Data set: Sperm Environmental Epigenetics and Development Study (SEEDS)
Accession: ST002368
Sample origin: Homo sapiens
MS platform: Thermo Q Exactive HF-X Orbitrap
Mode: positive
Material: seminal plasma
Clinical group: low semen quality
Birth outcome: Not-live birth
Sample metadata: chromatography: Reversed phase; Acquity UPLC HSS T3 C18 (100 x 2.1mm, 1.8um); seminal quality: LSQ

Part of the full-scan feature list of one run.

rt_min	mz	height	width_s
15.45	761.8631	4.0e5	78
15.48	321.2401	1.1e7	9
15.48	313.2737	2.1e6	11
15.48	419.2770	1.4e6	8
15.48	299.2581	9.4e5	8
15.48	170.0965	3.5e5	172
15.50	463.3032	1.0e6	5
15.53	95.0856	2.0e6	8
15.56	297.2400	5.7e6	6
15.56	307.2607	5.4e5	41
15.56	139.1231	3.4e5	76
15.56	75.0999	3.4e5	57
15.58	173.0289	9.5e6	43
15.58	80.9479	2.8e6	180
15.58	267.2293	6.3e5	6
15.58	162.9071	5.7e5	126
15.58	475.4150	4.8e5	48
15.58	122.9295	4.8e5	245
15.58	168.9859	3.8e5	46
15.61	73.0649	1.6e7	13
15.64	425.1096	1.0e6	11
15.69	311.2556	2.7e6	9
15.69	313.2737	2.1e6	5
15.69	368.4252	7.9e5	16
15.69	125.9804	5.1e5	196
15.71	297.2400	5.4e6	6
15.74	341.2663	3.8e6	5
15.77	295.2606	5.7e5	25
15.77	773.8812	3.4e5	78
15.79	167.9829	1.6e7	25
15.79	129.0304	1.6e7	24
15.79	118.9791	1.4e7	11
15.79	122.9750	1.4e7	8
15.79	121.9874	1.0e7	16
15.79	107.0493	3.6e6	46
15.79	155.0012	2.9e6	144
15.79	351.2506	5.9e5	11
15.79	333.2399	5.4e5	8
15.79	367.2820	4.8e5	6
15.79	291.2293	4.6e5	59
15.82	553.4599	3.4e6	48
15.82	149.0599	5.7e5	60
15.82	164.9906	4.6e5	6
15.85	548.5045	5.5e5	41
15.85	109.0762	4.2e5	291
15.87	277.2138	1.4e6	8
15.90	118.9791	1.5e7	17
15.90	121.9873	1.1e7	17
15.90	122.9852	9.6e5	30
15.90	88.9532	6.5e5	137
15.90	139.0763	6.0e5	30
15.90	91.9565	3.5e5	184
15.90	203.0528	3.3e5	49
15.93	122.9749	1.5e7	17
15.93	156.9562	4.2e6	180
15.93	171.1381	1.0e6	6
15.93	160.9488	5.9e5	165
15.93	126.9722	5.2e5	184
15.93	167.0680	4.6e5	244
15.93	155.0318	3.9e5	167
15.93	190.9796	3.4e5	103
15.95	355.2818	1.1e6	8
15.95	309.2762	9.7e5	14
15.98	652.5158	3.7e6	6
16.01	125.0575	6.4e5	220
16.03	136.0735	4.1e5	35
16.03	155.0680	4.1e5	192
16.03	141.0911	4.0e5	81
16.03	223.1305	3.6e5	54
16.03	215.0891	3.6e5	51
16.03	123.9784	3.3e5	179
16.06	337.2711	1.5e7	6
16.06	88.3147	5.1e6	8
16.06	297.2786	2.9e6	5
16.06	311.2555	2.8e6	6
16.06	273.1671	4.2e5	35
16.06	211.1305	3.4e5	25
16.06	160.1334	3.3e5	25
16.09	335.2555	1.8e6	8
16.09	143.0680	4.9e5	98
16.09	179.0680	3.4e5	218
16.11	464.3137	5.8e6	5
16.11	141.0887	4.7e5	63
16.11	266.9984	3.6e5	35
16.14	75.0441	1.6e7	95
16.14	169.0472	4.3e5	148
16.14	128.1072	3.3e5	133
16.17	429.1893	1.1e6	9
16.17	74.0682	8.5e5	108
16.17	155.1068	4.0e5	138
16.18	359.2437	1.7e7	9
16.18	433.2093	1.4e7	11
16.18	407.2747	9.0e6	7
16.18	337.2920	8.9e6	8
16.18	81.0699	8.8e6	5
16.18	431.2090	8.4e6	11
16.18	123.1169	7.2e6	5
16.18	137.1326	5.0e6	5
16.18	415.2367	3.7e6	11
16.18	434.2059	3.4e6	11
